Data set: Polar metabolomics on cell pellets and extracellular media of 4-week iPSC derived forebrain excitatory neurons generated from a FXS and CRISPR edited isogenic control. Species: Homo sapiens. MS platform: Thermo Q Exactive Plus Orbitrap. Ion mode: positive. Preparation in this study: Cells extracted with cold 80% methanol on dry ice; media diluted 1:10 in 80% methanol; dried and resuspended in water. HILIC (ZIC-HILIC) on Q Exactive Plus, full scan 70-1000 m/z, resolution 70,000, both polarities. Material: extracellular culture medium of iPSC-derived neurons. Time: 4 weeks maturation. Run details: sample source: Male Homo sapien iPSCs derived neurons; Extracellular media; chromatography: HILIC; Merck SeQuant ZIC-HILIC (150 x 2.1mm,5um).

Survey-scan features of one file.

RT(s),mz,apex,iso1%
372,298.064,8.2e4,-
372,227.086,7.4e4,-
372,150.077,6.9e4,-
372,184.108,5.7e4,-
373,282.120,3.8e5,-
373,187.108,2.2e5,-
373,89.080,2.2e5,-
373,185.165,1.3e5,-
373,120.066,1.0e5,-
373,234.149,5.5e4,-
375,115.087,6.2e5,-
375,267.174,4.8e5,-
375,122.072,3.8e5,-
375,190.013,3.2e5,-
375,126.066,2.7e5,-
375,283.122,1.5e5,-
375,198.124,1.4e5,-
375,206.139,1.4e5,-
375,151.097,1.4e5,-
375,169.134,9.2e4,-
375,215.065,8.7e4,-
375,175.023,8.6e4,-
375,150.103,8.0e4,-
375,85.040,5.7e4,-
375,227.114,5.4e4,-
376,223.119,6.2e5,-
376,239.139,2.9e5,-
376,137.082,2.1e5,-
376,279.159,2.1e5,-
376,173.100,1.9e5,-
376,202.043,1.7e5,-
376,149.071,1.3e5,-
376,220.133,9.5e4,-
376,212.106,9.1e4,-
376,167.118,7.4e4,-
376,153.066,7.2e4,-
376,142.142,6.3e4,-
378,81.045,5.3e5,-
378,245.161,5.0e5,-
378,172.116,3.4e5,-
378,224.112,2.8e5,-
378,130.087,2.7e5,-
378,251.185,1.7e5,-
378,356.184,1.0e5,-
378,373.138,9.9e4,-
378,178.108,7.4e4,-
379,301.111,3.0e5,-
379,72.062,1.6e5,-
379,116.144,1.6e5,-
379,175.087,1.5e5,-
379,110.060,1.2e5,-
379,239.149,1.0e5,-
380,339.195,6.0e5,-
380,118.074,5.1e5,-
380,238.086,3.0e5,-
380,314.139,2.9e5,-
380,320.143,2.8e5,-
380,122.081,2.3e5,-
380,140.068,1.9e5,-
380,203.077,1.8e5,-
380,263.135,1.6e5,-
380,270.148,1.4e5,-
382,110.072,5.4e5,-
382,298.161,4.6e5,-
382,405.116,4.1e5,-
382,336.120,1.6e5,-
382,196.064,1.6e5,-
382,522.195,1.3e5,-
382,418.177,1.3e5,-
382,103.087,1.3e5,-
382,189.123,8.4e4,-
383,221.092,4.1e5,-
383,222.109,3.5e5,-
383,187.126,2.6e5,-
383,291.085,2.4e5,-
383,427.098,2.3e5,-
383,407.112,1.8e5,-
383,396.195,1.5e5,-
383,388.342,1.0e5,-
385,76.095,6.3e5,-
385,374.213,4.7e5,-
385,222.097,3.2e5,-
385,356.218,2.5e5,-
385,179.064,2.4e5,-
385,217.118,2.2e5,-
385,204.087,2.0e5,-
385,79.022,1.9e5,-
385,280.169,1.9e5,-
385,222.122,1.8e5,-
385,193.095,1.7e5,-
385,140.038,1.6e5,-
385,261.144,1.5e5,-
385,278.248,1.3e5,-
385,340.198,1.0e5,-
386,144.102,4.0e5,-
386,278.123,2.6e5,-
386,85.077,2.4e5,-
386,174.076,2.2e5,-
386,101.108,1.9e5,-
386,207.107,1.6e5,-
